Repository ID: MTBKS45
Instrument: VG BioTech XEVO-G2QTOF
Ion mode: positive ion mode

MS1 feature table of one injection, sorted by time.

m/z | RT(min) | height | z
186.956 | 0.49 | 5.4e2 | -
159.968 | 0.50 | 4.1e2 | -
158.002 | 0.51 | 3.6e2 | -
143.960 | 0.51 | 3.0e2 | -
186.957 | 0.52 | 4.9e2 | -
159.965 | 0.54 | 2.6e2 | -
128.950 | 0.55 | 3.1e2 | -
159.970 | 0.55 | 4.7e2 | -
159.966 | 0.58 | 3.2e2 | -
143.960 | 0.59 | 3.2e2 | -
135.945 | 0.59 | 2.8e2 | -
186.958 | 0.61 | 5.6e2 | -
135.946 | 0.62 | 2.7e2 | -
159.970 | 0.62 | 3.7e2 | -
158.005 | 0.64 | 3.9e2 | -
182.988 | 0.64 | 3.2e2 | 1
128.952 | 0.65 | 4.1e2 | -
176.972 | 0.65 | 2.9e2 | -
113.962 | 0.66 | 2.6e2 | -
130.966 | 0.67 | 3.9e2 | -
186.956 | 0.68 | 5.7e2 | -
159.971 | 0.68 | 4.1e2 | -
129.023 | 0.70 | 3.9e2 | -
129.142 | 0.70 | 2.7e2 | -
147.169 | 0.70 | 3.0e2 | -
187.055 | 0.70 | 2.9e2 | -
146.030 | 0.70 | 4.4e2 | -
129.139 | 0.71 | 4.9e2 | -
169.045 | 0.71 | 2.8e2 | -
270.950 | 0.71 | 2.7e2 | -
105.001 | 0.72 | 3.2e2 | -
184.962 | 0.72 | 6.2e2 | -
314.921 | 0.72 | 2.8e2 | -
263.937 | 0.72 | 5.1e2 | -
158.965 | 0.72 | 3.5e2 | -
244.001 | 0.72 | 3.0e2 | -
156.014 | 0.72 | 6.2e2 | -
183.964 | 0.72 | 5.8e2 | -
151.950 | 0.72 | 4.4e2 | 1
442.876 | 0.72 | 3.8e2 | -
134.996 | 0.72 | 2.8e2 | -
427.899 | 0.73 | 3.1e2 | -
226.989 | 0.73 | 3.1e2 | -
167.015 | 0.73 | 3.4e2 | -
218.949 | 0.73 | 2.6e2 | -
268.950 | 0.73 | 6.2e2 | -
263.933 | 0.73 | 4.9e2 | -
426.899 | 0.73 | 4.6e2 | 1
105.004 | 0.73 | 4.1e2 | -
384.926 | 0.73 | 3.2e2 | -
383.930 | 0.73 | 2.9e2 | -
265.929 | 0.73 | 2.7e2 | -
382.930 | 0.74 | 5.6e2 | -
243.998 | 0.74 | 4.9e2 | -
153.949 | 0.74 | 3.9e2 | -
442.871 | 0.74 | 2.6e2 | -
199.942 | 0.74 | 4.7e2 | -
183.966 | 0.74 | 4.7e2 | -
152.041 | 0.74 | 4.6e2 | -
328.905 | 0.74 | 4.5e2 | -
184.966 | 0.74 | 3.7e2 | -
241.968 | 0.74 | 2.7e2 | -
102.034 | 0.74 | 3.8e2 | -
296.944 | 0.74 | 3.3e2 | -
240.923 | 0.74 | 2.9e2 | -
313.924 | 0.74 | 2.9e2 | -
115.106 | 0.74 | 3.4e2 | -
255.942 | 0.74 | 3.2e2 | -
400.909 | 0.74 | 2.7e2 | -
184.961 | 0.74 | 4.0e2 | -
556.859 | 0.74 | 3.0e2 | -
217.957 | 0.74 | 2.8e2 | -
398.907 | 0.74 | 2.7e2 | -
200.940 | 0.75 | 5.0e2 | -
312.923 | 0.75 | 5.0e2 | -
442.889 | 0.75 | 4.0e2 | -
158.962 | 0.75 | 3.7e2 | -
328.898 | 0.76 | 3.1e2 | -
147.110 | 0.76 | 2.7e2 | -
132.132 | 0.76 | 4.9e2 | -
130.086 | 0.77 | 5.7e2 | -
130.020 | 0.77 | 3.5e2 | -
147.114 | 0.77 | 5.5e2 | -
217.051 | 0.77 | 3.0e2 | -
201.073 | 0.77 | 4.8e2 | -
406.945 | 0.78 | 4.7e2 | -
422.925 | 0.78 | 3.4e2 | -
518.802 | 0.78 | 2.6e2 | -
422.932 | 0.78 | 2.9e2 | -
460.774 | 0.78 | 4.3e2 | -
338.853 | 0.78 | 2.6e2 | -
656.715 | 0.79 | 3.8e2 | -
211.011 | 0.79 | 3.6e2 | -
740.680 | 0.79 | 3.1e2 | -
338.841 | 0.79 | 3.0e2 | -
574.874 | 0.79 | 2.8e2 | -
378.935 | 0.79 | 3.5e2 | -
490.803 | 0.79 | 2.8e2 | -
488.780 | 0.80 | 4.6e2 | -
404.828 | 0.80 | 4.4e2 | -
390.955 | 0.80 | 3.3e2 | -
294.847 | 0.80 | 5.7e2 | -
164.074 | 0.80 | 3.7e2 | -
710.636 | 0.80 | 3.3e2 | -
543.731 | 0.80 | 5.1e2 | -
546.850 | 0.80 | 4.3e2 | -
880.572 | 0.80 | 3.1e2 | -
921.557 | 0.80 | 3.8e2 | -
1006.515 | 0.80 | 3.4e2 | -
966.529 | 0.80 | 2.9e2 | -
642.834 | 0.81 | 3.3e2 | -
210.882 | 0.81 | 5.7e2 | -
963.530 | 0.81 | 4.7e2 | -
252.037 | 0.81 | 4.0e2 | -
213.074 | 0.81 | 5.2e2 | -
1047.504 | 0.81 | 4.9e2 | -
1130.457 | 0.81 | 4.5e2 | -
630.817 | 0.81 | 4.2e2 | -
964.573 | 0.81 | 3.6e2 | -
526.749 | 0.81 | 2.8e2 | -
1005.514 | 0.81 | 4.9e2 | -
1214.418 | 0.81 | 3.5e2 | -
794.636 | 0.81 | 3.5e2 | -
879.581 | 0.81 | 2.9e2 | -
1468.310 | 0.81 | 2.7e2 | -
1090.481 | 0.81 | 4.4e2 | 1
1130.477 | 0.81 | 3.5e2 | -
882.564 | 0.81 | 3.3e2 | -
921.571 | 0.81 | 3.1e2 | -
1046.503 | 0.82 | 6.2e2 | -
1216.417 | 0.82 | 5.9e2 | -
1089.486 | 0.82 | 3.8e2 | 1
1005.530 | 0.82 | 3.3e2 | -
1047.526 | 0.82 | 2.8e2 | -
1300.388 | 0.82 | 3.2e2 | 1
1049.488 | 0.82 | 2.7e2 | -
1300.371 | 0.82 | 5.3e2 | 1
1049.526 | 0.82 | 3.2e2 | -
1131.471 | 0.82 | 2.9e2 | -
207.888 | 0.82 | 6.1e2 | -
922.547 | 0.82 | 4.2e2 | -
798.612 | 0.82 | 3.7e2 | -
390.946 | 0.82 | 3.3e2 | -
1050.492 | 0.82 | 3.2e2 | -
291.848 | 0.82 | 5.4e2 | -
718.612 | 0.82 | 3.6e2 | -
714.652 | 0.82 | 3.5e2 | -
716.617 | 0.83 | 4.9e2 | -
548.696 | 0.83 | 3.5e2 | -
1048.507 | 0.83 | 3.2e2 | -
634.652 | 0.83 | 2.8e2 | -
380.761 | 0.83 | 5.1e2 | -
459.772 | 0.83 | 4.7e2 | -
544.814 | 0.83 | 3.3e2 | -
628.775 | 0.83 | 3.2e2 | -
214.842 | 0.83 | 2.9e2 | -
545.729 | 0.83 | 2.9e2 | -
464.730 | 0.83 | 5.1e2 | -
231.989 | 0.83 | 5.0e2 | -
672.859 | 0.83 | 3.9e2 | -
487.805 | 0.83 | 3.7e2 | -
210.885 | 0.83 | 3.3e2 | -
754.790 | 0.83 | 3.0e2 | -
571.756 | 0.83 | 5.8e2 | -
626.706 | 0.83 | 5.6e2 | -
517.806 | 0.83 | 4.9e2 | -
336.001 | 0.83 | 4.5e2 | -
634.658 | 0.83 | 3.8e2 | -
671.836 | 0.83 | 2.9e2 | -
548.706 | 0.83 | 2.8e2 | -
632.656 | 0.84 | 4.4e2 | -
158.091 | 0.84 | 4.5e2 | -
670.855 | 0.84 | 4.1e2 | -
231.986 | 0.84 | 3.8e2 | -
642.796 | 0.84 | 3.4e2 | -
376.894 | 0.84 | 4.2e2 | -
447.981 | 0.84 | 3.2e2 | -
296.814 | 0.84 | 5.7e2 | -
124.919 | 0.84 | 3.7e2 | -
477.993 | 0.84 | 3.2e2 | -
558.834 | 0.84 | 3.2e2 | -
331.877 | 0.84 | 3.1e2 | -
534.700 | 0.84 | 2.8e2 | -
321.871 | 0.84 | 2.7e2 | -
532.703 | 0.84 | 2.7e2 | -
280.818 | 0.84 | 6.2e2 | -
571.774 | 0.84 | 3.0e2 | -
267.920 | 0.84 | 2.8e2 | -
308.948 | 0.84 | 2.7e2 | -
421.041 | 0.85 | 5.9e2 | -
394.033 | 0.85 | 5.0e2 | -
408.925 | 0.85 | 4.8e2 | -
519.014 | 0.85 | 3.8e2 | -
177.124 | 0.85 | 3.4e2 | -
219.026 | 0.85 | 2.8e2 | -
210.972 | 0.85 | 5.6e2 | -
364.019 | 0.85 | 3.4e2 | -
335.975 | 0.85 | 3.3e2 | -
158.096 | 0.85 | 6.1e2 | -
259.986 | 0.85 | 5.6e2 | -
